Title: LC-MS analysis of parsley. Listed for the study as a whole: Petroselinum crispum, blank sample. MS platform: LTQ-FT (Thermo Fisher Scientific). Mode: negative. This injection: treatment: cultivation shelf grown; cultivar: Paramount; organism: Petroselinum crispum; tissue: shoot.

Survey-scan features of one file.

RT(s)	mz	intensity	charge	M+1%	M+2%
1631	493.156	6.9e4	1	21	2
1631	457.156	4.4e4	1	18	-
1631	447.151	4.2e4	1	27	-
1631	297.119	3.5e4	-	-	-
1631	589.162	2.4e4	1	24	-
1634	911.288	9.2e4	1	34	10
1634	903.299	3.6e4	1	37	12
1634	625.152	2.3e4	1	25	-
1636	741.246	3.0e4	1	31	9
1636	311.135	2.7e4	-	-	-
1638	657.261	2.1e4	1	35	-
1643	677.250	5.9e4	1	30	7
1643	839.303	2.6e4	1	29	-
1645	602.125	2.9e4	1	25	-
1647	383.156	3.3e4	1	12	-
1649	297.119	4.1e4	1	12	-
1651	407.156	3.7e4	1	15	-
1651	347.098	2.6e4	1	20	-
1653	469.120	7.2e4	1	18	-
1653	539.198	3.1e4	1	30	-
1654	553.178	3.6e4	1	22	-
1654	441.161	2.6e4	1	15	-
1656	533.191	6.1e4	1	26	-
1656	563.103	3.7e4	1	20	-
1657	547.170	4.4e4	1	17	-
1657	421.135	4.3e4	1	18	-
1657	542.209	2.2e4	1	35	-
1659	461.130	4.1e4	1	17	-
1659	775.287	2.5e4	1	30	-
1660	597.204	6.5e4	1	29	-
1660	823.272	6.3e4	1	28	11
1660	633.261	3.6e4	1	36	-
1660	391.119	2.9e4	-	-	-
1660	399.142	2.8e4	1	16	-
1660	542.246	2.3e4	1	29	-
1662	753.304	1.1e5	1	32	-
1662	825.324	4.5e4	1	31	-
1662	700.267	3.1e4	1	36	-
1662	614.170	2.2e4	-	-	-
1663	760.209	2.5e4	1	33	-
1667	789.267	6.3e4	1	38	10
1667	749.236	4.1e4	1	29	-
1667	911.289	2.7e4	1	49	-
1669	493.156	9.5e4	1	22	-
1669	411.151	4.8e4	1	24	-
1669	903.299	2.5e4	1	35	-
1669	741.246	2.4e4	1	34	-
1671	447.151	4.9e4	1	24	-
1674	435.114	4.4e4	1	17	-
1676	381.177	2.5e4	1	19	-
1676	391.161	2.2e4	1	17	-
1681	391.119	3.3e4	-	-	-
1681	539.198	3.3e4	1	25	-
1682	743.274	2.9e4	1	20	42
1682	705.283	2.7e4	1	36	-
1682	563.103	2.5e4	1	23	-
1682	542.209	2.2e4	-	-	-
1684	809.330	6.0e4	1	36	12
1684	843.105	4.3e4	-	-	-
1684	964.836	4.2e4	-	-	-
1684	962.257	3.7e4	-	-	-
1684	562.955	3.5e4	-	-	-
1684	967.429	3.3e4	-	-	-
1684	562.076	3.3e4	-	-	-
1684	561.200	3.1e4	-	-	-
1684	959.691	3.0e4	-	-	-
1684	1127.650	2.6e4	-	-	-
1684	614.180	2.5e4	-	-	-
1684	587.183	2.3e4	-	-	-
1684	481.137	2.2e4	-	-	-
1685	389.122	1.2e5	1	16	32
1685	825.324	7.8e4	1	38	14
1685	760.209	4.5e4	1	27	-
1685	519.215	4.1e4	1	29	-
1685	517.721	3.9e4	2	39	-
1685	614.743	3.8e4	-	-	-
1685	542.245	3.5e4	1	30	-
1685	612.651	3.4e4	-	-	-
1685	516.978	3.3e4	-	-	-
1685	677.025	2.9e4	-	-	-
1685	1124.128	2.9e4	-	-	-
1685	1120.629	2.8e4	-	-	-
1685	690.959	2.7e4	-	-	-
1685	221.103	2.7e4	-	-	-
1685	560.326	2.7e4	-	-	-
1685	675.755	2.4e4	-	-	-
1687	823.272	4.6e4	1	38	-
1687	547.170	3.5e4	1	19	-
1687	750.210	3.5e4	-	-	-
1687	747.097	3.1e4	-	-	-
1687	614.188	2.8e4	-	-	-
1687	748.650	2.8e4	-	-	-
1687	673.227	2.5e4	-	-	-
1688	483.112	4.2e4	1	17	11
1688	469.120	2.6e4	-	-	-
1690	691.266	5.6e4	1	33	-
1690	597.204	2.9e4	1	34	-
1692	553.178	3.9e4	1	26	-
1692	485.188	3.6e4	1	27	-
1692	577.217	2.8e4	1	28	-
1693	253.093	7.8e4	-	-	-
1698	347.098	6.8e4	1	14	-
1700	391.161	6.5e4	1	20	-
1700	435.114	4.3e4	1	19	-
1700	409.135	4.0e4	1	16	-
1704	407.156	2.5e4	1	25	-
1704	249.098	2.3e4	-	-	-
1706	455.141	3.7e4	1	18	-
1706	455.177	2.6e4	1	22	-
1706	639.251	2.3e4	1	24	-
1709	479.141	3.4e4	1	22	-
1709	356.083	2.7e4	-	-	-
1711	749.237	5.4e4	1	31	-
1711	361.114	5.0e4	1	14	-
1711	345.083	3.8e4	1	16	-
1715	674.253	1.0e5	1	24	6
1715	253.093	9.4e4	1	8	-
1715	629.267	5.9e4	1	26	-
1715	631.210	5.1e4	1	25	-
1715	789.305	4.5e4	-	-	-
1715	659.278	3.1e4	1	33	-
1715	380.157	2.9e4	1	21	-
1715	117.439	2.7e4	-	-	-
1717	295.104	1.2e5	1	13	-
1717	625.140	9.1e4	1	24	6
1717	339.094	7.2e4	1	17	-
1717	919.237	5.9e4	1	32	9
1717	609.166	4.4e4	1	19	-
1717	935.200	4.4e4	1	39	19
1717	640.095	4.2e4	1	20	-
1717	427.110	3.3e4	1	14	-
1717	611.142	3.2e4	1	20	-
1717	743.263	2.6e4	1	31	-
1717	881.280	2.4e4	1	36	-
1717	625.236	2.4e4	1	19	-
1717	207.087	2.2e4	-	-	-
1720	356.084	4.4e4	1	9	-
1720	749.274	4.0e4	1	38	11
1720	587.198	3.7e4	1	17	12
1722	765.269	1.1e5	1	29	7
1722	703.232	4.1e4	1	27	-
1722	639.215	3.0e4	1	25	-
1722	501.183	2.5e4	-	-	-
1722	475.168	2.2e4	-	-	-
1724	471.172	5.5e4	1	20	-
1726	649.247	2.2e4	-	-	-
1728	655.246	1.1e5	1	24	-
1728	768.165	7.1e4	1	23	11
1728	407.156	4.1e4	1	19	-
1731	429.162	2.4e4	1	22	-
1736	380.156	3.8e4	1	18	-
1738	345.083	4.0e4	1	15	-
1740	603.214	1.1e5	1	22	4
1740	361.114	8.6e4	-	-	-
1740	629.267	2.8e4	1	34	-
1743	785.273	6.5e4	1	34	-
1743	573.204	4.4e4	1	24	-
1743	589.235	3.4e4	1	25	-
1743	625.235	3.3e4	1	36	-
1745	625.139	5.5e4	1	26	-
1745	789.304	4.8e4	1	35	8
1745	339.093	4.5e4	-	-	-
1745	679.213	3.6e4	1	21	-
1745	919.236	2.5e4	1	30	18
1745	640.095	2.4e4	-	-	-
1745	609.165	2.3e4	-	-	-
1747	405.140	9.1e4	1	16	-
1747	600.215	9.0e4	1	20	4
1747	724.231	4.2e4	1	25	-
1747	479.141	3.0e4	1	23	-
1747	676.196	2.8e4	1	24	-
1747	382.101	2.5e4	1	19	-
1747	587.170	2.5e4	1	43	-
1749	697.293	3.6e4	1	30	-
1752	353.145	4.9e4	1	13	-
1762	351.130	6.6e4	1	16	-
1768	537.182	5.5e4	1	22	-
1770	715.303	3.3e4	1	35	30
1772	426.162	4.9e4	1	16	-
1772	363.166	4.6e4	1	20	-
1772	497.188	4.0e4	1	25	-
1772	399.143	2.6e4	1	25	34
1772	619.246	2.3e4	1	24	-
1776	509.188	6.4e4	1	21	-
1776	643.282	4.7e4	1	29	-
1778	795.293	4.4e4	1	40	7
1784	863.246	9.6e4	1	38	8
1784	565.141	4.5e4	1	24	-
1784	494.115	3.4e4	1	20	-
1784	455.177	2.8e4	-	-	-
1784	467.096	2.2e4	-	-	-
1786	650.230	8.6e4	1	31	6
1786	783.256	2.3e4	1	43	-
1788	741.245	1.2e5	1	28	6
1790	619.245	2.2e4	1	24	-
1792	253.093	5.6e4	1	12	-
1792	279.108	4.7e4	1	11	-
1792	528.230	2.7e4	1	27	-
1792	389.145	2.5e4	1	19	-
1796	509.187	9.6e4	1	21	-
